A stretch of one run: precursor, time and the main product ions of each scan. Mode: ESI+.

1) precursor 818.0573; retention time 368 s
strong (>30%): 184.072 759.565 806.564 807.565
medium (5-30%): 185.074 550.322 645.479 646.496 676.524 758.566 769.472 770.471 818.054
weak (<5%): 124.998 478.321 623.498 758.619 759.637 760.560 770.494

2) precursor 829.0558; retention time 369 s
strong (>30%): 645.479 769.471
medium (5-30%): 623.498 770.468 806.574
weak (<5%): 146.982 184.074 513.244 646.479 807.560 808.587 825.861

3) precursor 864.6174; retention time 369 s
strong (>30%): 806.563
medium (5-30%): 184.073 723.531
weak (<5%): 679.561

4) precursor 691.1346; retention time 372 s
strong (>30%): 549.485 691.139
medium (5-30%): 184.074 283.047 357.066 358.067 359.063 374.101 550.489
weak (<5%): 223.062 225.066 282.050 284.048 285.046 300.075 355.069 356.065 360.068 373.097 375.099 432.085 433.081

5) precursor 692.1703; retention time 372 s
strong (>30%): 550.486
medium (5-30%): 184.074 225.059 283.050 285.046 356.068 357.070 358.064 359.063 374.098 375.093 549.481 551.496
weak (<5%): 185.077 300.082 301.080 357.100 360.068 376.096 377.088 431.093 551.475

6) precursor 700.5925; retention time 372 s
strong (>30%): 264.267 520.504 682.554
medium (5-30%): 502.493 538.517 683.467
weak (<5%): 252.268 282.277 312.259 490.494 504.507

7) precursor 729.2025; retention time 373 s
strong (>30%): 59.063 184.070 587.500 588.518 729.204
medium (5-30%): 264.267 588.493 720.532 720.557
weak (<5%): 95.088 308.294

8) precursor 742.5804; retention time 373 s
strong (>30%): 184.073 544.504 562.515 601.503 724.566
medium (5-30%): 262.251 532.502 537.478 559.464 599.498 600.501 627.525 627.560 683.452 683.491
weak (<5%): 146.982 264.264 300.297 341.302 546.519 722.216 740.175

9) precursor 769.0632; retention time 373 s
strong (>30%): 184.073 758.561 759.564 760.571 761.569
medium (5-30%): 124.999 185.077 575.492 625.501 626.517 627.512 762.555 762.580
weak (<5%): 186.079 496.325 496.353 520.323 597.466 732.542 755.536 759.615 761.615

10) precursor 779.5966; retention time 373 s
strong (>30%): 184.073 758.563 759.567
medium (5-30%): 721.549
weak (<5%): 185.076 594.538

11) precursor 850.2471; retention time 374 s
strong (>30%): 281.051 341.017 355.068 371.099 429.086 445.117 815.207 850.241
medium (5-30%): 221.084 223.063 266.998 285.009 297.082 299.061 359.027 415.034 503.105 519.136 577.122
weak (<5%): 389.110 463.129 593.152

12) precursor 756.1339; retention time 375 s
strong (>30%): 184.072
medium (5-30%): 86.099 125.001 185.081 572.462 615.551 753.135

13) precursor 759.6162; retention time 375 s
strong (>30%): 184.073 185.076
medium (5-30%): 125.000 757.129
weak (<5%): 86.098 184.962 497.339

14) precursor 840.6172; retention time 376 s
strong (>30%): 782.565
medium (5-30%): 184.073 655.554 699.529 840.607

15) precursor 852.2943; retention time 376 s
strong (>30%): 355.069 356.069 357.067 371.100 372.101 373.098 429.086 431.084 445.117 447.116 817.207
medium (5-30%): 223.063 281.050 283.048 297.081 299.070 341.017 342.017 343.015 430.087 446.119 505.102

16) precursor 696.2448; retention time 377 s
strong (>30%): 281.051 503.103 696.247
medium (5-30%): 299.062 326.964 415.038
weak (<5%): 147.064 149.043 184.075 185.085 221.084 341.011 341.030 355.063 694.009

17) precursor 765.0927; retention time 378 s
strong (>30%): 623.498
medium (5-30%): 624.505

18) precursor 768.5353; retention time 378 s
strong (>30%): 599.499 625.506 626.510 627.514
medium (5-30%): 184.073 313.273 623.500 624.503 758.557 759.572 760.574
weak (<5%): 170.058 585.482 709.466 732.549 750.559 761.581 766.113

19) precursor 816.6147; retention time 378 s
strong (>30%): 758.564
medium (5-30%): 184.073 631.554 816.611

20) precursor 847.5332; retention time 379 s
strong (>30%): 847.540
medium (5-30%): 219.175 552.342 662.591 787.472 788.478 789.608 799.525
weak (<5%): 97.067 184.075 429.082 589.550 624.483 624.505 645.493 662.640 770.505 787.501 787.549 788.440 798.486 845.423

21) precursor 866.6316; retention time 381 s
strong (>30%): 808.581
medium (5-30%): 184.073 866.631

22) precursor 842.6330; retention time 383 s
strong (>30%): 784.579
medium (5-30%): 184.073 842.629
weak (<5%): 701.538

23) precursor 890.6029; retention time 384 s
strong (>30%): 613.550 705.575 832.579 890.594
medium (5-30%): 184.074 873.581
weak (<5%): 630.556 830.470 830.494

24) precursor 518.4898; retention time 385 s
strong (>30%): 262.252 518.488
medium (5-30%): 250.254 280.264 488.480 500.478

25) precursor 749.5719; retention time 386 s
strong (>30%): 359.257 360.260 361.273 362.277 390.276 391.280 608.509
medium (5-30%): 184.074 185.076 186.079 292.295 293.302 388.261 389.264 482.266 483.268 564.539 599.503 607.510 731.530 740.528 741.515

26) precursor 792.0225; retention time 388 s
strong (>30%): 606.550
medium (5-30%): 184.074 605.546 650.518

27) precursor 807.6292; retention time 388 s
strong (>30%): 184.073 605.546 790.552 792.580
medium (5-30%): 185.077 482.359 602.522 606.558 607.551 623.507 624.492 734.577 748.488 749.559
weak (<5%): 125.002

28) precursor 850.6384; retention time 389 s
strong (>30%): 792.582
medium (5-30%): 184.073 850.635

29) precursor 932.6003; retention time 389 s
strong (>30%): 655.561
medium (5-30%): 738.557 738.585 792.576 915.597
weak (<5%): 590.550 673.045 737.540 794.576 914.659 915.641

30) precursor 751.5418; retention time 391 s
strong (>30%): 184.073 579.530
medium (5-30%): 185.078 610.524 734.565 751.532
weak (<5%): 184.967 327.295 355.057 357.066 478.319 496.340 530.540 609.518 735.585

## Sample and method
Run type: pooled QC
Method: positive ion mode
Dataset: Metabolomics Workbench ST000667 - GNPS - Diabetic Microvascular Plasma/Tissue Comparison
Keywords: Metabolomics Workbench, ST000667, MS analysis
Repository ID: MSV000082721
